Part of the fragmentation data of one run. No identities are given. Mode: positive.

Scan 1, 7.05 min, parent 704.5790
184.073 (100%)
185.076 (17%)
704.578 (24%)

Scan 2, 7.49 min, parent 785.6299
184.073 (100%)

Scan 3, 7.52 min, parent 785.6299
184.073 (100%)
185.076 (5%)

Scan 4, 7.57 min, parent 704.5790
184.073 (100%)
185.076 (16%)
704.577 (24%)

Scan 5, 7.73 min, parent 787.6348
184.073 (100%)
185.076 (9%)

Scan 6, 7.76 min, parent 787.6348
86.097 (4%)
184.073 (100%)
185.075 (7%)

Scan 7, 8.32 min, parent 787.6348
184.073 (100%)
185.077 (8%)

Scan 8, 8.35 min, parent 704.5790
184.073 (100%)
185.076 (14%)
704.577 (19%)

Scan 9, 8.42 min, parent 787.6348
184.072 (100%)
185.077 (6%)

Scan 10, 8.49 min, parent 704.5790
184.073 (100%)
185.076 (14%)
704.576 (23%)

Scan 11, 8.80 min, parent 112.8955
41.039 (70%)
43.018 (100%)
43.039 (5%)
44.048 (53%)

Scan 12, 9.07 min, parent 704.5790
184.073 (100%)
185.077 (12%)
704.576 (19%)

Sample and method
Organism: Homo sapiens
Instrument: 6545 Q-TOF LC/MS
Dose: 20 uL injection
Study: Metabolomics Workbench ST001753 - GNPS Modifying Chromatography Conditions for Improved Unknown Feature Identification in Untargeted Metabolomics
